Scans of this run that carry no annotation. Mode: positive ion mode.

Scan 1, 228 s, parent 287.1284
data <- data.frame(mzs = c(285.0970, 205.0191, 187.0101, 175.9984, 174.9948, 167.0014, 148.9913, 147.0934, 132.9814, 130.9774),
  intensities = c(0.055, 0.055, 0.054, 0.115, 1.000, 0.080, 0.099, 0.130, 0.054, 0.079))

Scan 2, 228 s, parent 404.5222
data <- data.frame(mzs = c(211.1251, 206.9544, 205.0212, 191.0061, 187.9808, 167.0014, 164.9644, 148.9896, 130.9754),
  intensities = c(0.174, 0.130, 0.184, 0.146, 0.184, 0.188, 1.000, 0.540, 0.462))

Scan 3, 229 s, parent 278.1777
data <- data.frame(mzs = c(278.1772, 233.1163, 219.0969, 218.0920, 217.0835, 205.0833, 204.0745, 203.0676, 193.0813, 192.0724, 191.0665, 179.0657, 178.0577, 155.0636, 129.0445, 117.0434, 105.0419, 91.0247),
  intensities = c(0.225, 0.637, 0.105, 0.645, 0.114, 0.576, 0.348, 0.369, 0.154, 0.234, 1.000, 0.334, 0.337, 0.389, 0.230, 0.578, 0.468, 0.438))

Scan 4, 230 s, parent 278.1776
data <- data.frame(mzs = c(278.1772, 233.1161, 218.0920, 217.0849, 205.0829, 204.0752, 203.0675, 192.0728, 191.0668, 179.0654, 178.0572, 155.0630, 141.0463, 129.0448, 117.0434, 115.0277, 105.0420, 91.0244),
  intensities = c(0.257, 0.501, 0.652, 0.120, 0.528, 0.318, 0.308, 0.250, 1.000, 0.360, 0.342, 0.304, 0.125, 0.221, 0.589, 0.181, 0.573, 0.477))

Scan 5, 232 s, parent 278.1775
data <- data.frame(mzs = c(278.1777, 233.1177, 218.0929, 217.0837, 205.0831, 204.0755, 203.0680, 192.0727, 191.0664, 179.0656, 178.0581, 155.0625, 141.0461, 129.0446, 117.0432, 115.0263, 105.0420, 91.0243),
  intensities = c(0.238, 0.648, 0.658, 0.110, 0.550, 0.319, 0.297, 0.272, 1.000, 0.234, 0.278, 0.455, 0.098, 0.247, 0.651, 0.107, 0.544, 0.419))

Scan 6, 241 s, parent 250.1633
data <- data.frame(mzs = c(209.0140, 191.0034, 167.0032, 164.9635, 148.9897, 136.9937, 130.9764, 118.9750, 116.9604, 114.9667, 112.9639, 98.9465),
  intensities = c(0.083, 0.158, 0.156, 0.054, 0.463, 0.054, 1.000, 0.049, 0.044, 0.049, 0.235, 0.161))

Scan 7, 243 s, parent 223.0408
data <- data.frame(mzs = c(214.9672, 209.9959, 208.9943, 208.0180, 207.0144, 194.9785, 192.9799, 191.9819, 190.9817, 169.0137, 152.9971, 132.9890, 130.9791, 118.9742, 112.9630, 102.9393, 98.9462, 73.0146),
  intensities = c(0.081, 0.182, 1.000, 0.086, 0.485, 0.078, 0.063, 0.107, 0.812, 0.119, 0.056, 0.130, 0.063, 0.071, 0.080, 0.054, 0.096, 0.103))

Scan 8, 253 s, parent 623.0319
data <- data.frame(mzs = c(623.0317, 558.0148, 541.0068, 540.0042, 477.9857, 475.9897, 457.9797, 455.9833, 415.9664, 413.9716, 393.9639, 373.9575, 351.9510, 331.9438, 329.9485, 290.9155, 289.9317, 269.9238),
  intensities = c(1.000, 0.366, 0.098, 0.997, 0.384, 0.235, 0.077, 0.243, 0.152, 0.180, 0.258, 0.056, 0.098, 0.130, 0.058, 0.051, 0.091, 0.054))

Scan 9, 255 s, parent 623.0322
data <- data.frame(mzs = c(623.0316, 558.0146, 541.0063, 540.0041, 477.9855, 475.9893, 457.9783, 455.9831, 415.9664, 413.9717, 395.9607, 393.9643, 353.9469, 351.9505, 331.9448, 289.9306, 287.9352, 269.9244),
  intensities = c(0.995, 0.338, 0.109, 1.000, 0.396, 0.260, 0.058, 0.215, 0.160, 0.163, 0.049, 0.274, 0.055, 0.105, 0.139, 0.088, 0.053, 0.053))

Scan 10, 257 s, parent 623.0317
data <- data.frame(mzs = c(623.0316, 558.0148, 541.0073, 540.0043, 477.9859, 475.9897, 457.9781, 455.9829, 415.9674, 413.9712, 395.9600, 393.9642, 353.9471, 351.9517, 331.9438, 291.9266, 290.9155, 289.9308),
  intensities = c(0.909, 0.342, 0.106, 1.000, 0.386, 0.271, 0.070, 0.228, 0.144, 0.175, 0.057, 0.254, 0.052, 0.103, 0.144, 0.054, 0.063, 0.098))

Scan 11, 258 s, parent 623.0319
data <- data.frame(mzs = c(623.0320, 558.0150, 541.0077, 540.0043, 477.9854, 475.9892, 457.9796, 455.9832, 415.9669, 413.9713, 395.9613, 393.9639, 373.9568, 353.9486, 351.9502, 331.9447, 290.9160, 289.9316),
  intensities = c(0.937, 0.330, 0.108, 1.000, 0.397, 0.245, 0.060, 0.205, 0.133, 0.149, 0.048, 0.248, 0.052, 0.053, 0.113, 0.136, 0.054, 0.093))

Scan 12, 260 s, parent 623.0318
data <- data.frame(mzs = c(623.0319, 558.0151, 541.0072, 540.0043, 477.9860, 475.9905, 457.9797, 455.9826, 415.9664, 413.9713, 393.9648, 353.9462, 351.9516, 331.9442, 290.9166, 289.9312, 287.9363, 269.9240),
  intensities = c(0.985, 0.371, 0.115, 1.000, 0.410, 0.265, 0.075, 0.188, 0.148, 0.163, 0.264, 0.052, 0.112, 0.153, 0.054, 0.087, 0.061, 0.051))

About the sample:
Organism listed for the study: Skin microbe isolates
Instrument: impact HD
Setting: human skin isolate
Medium: TSB
Material: culture extract of skin isolate
Extract: SPE HLB, 100% MeOH elution
Title: Human Skin Microbiome Isolates
Repository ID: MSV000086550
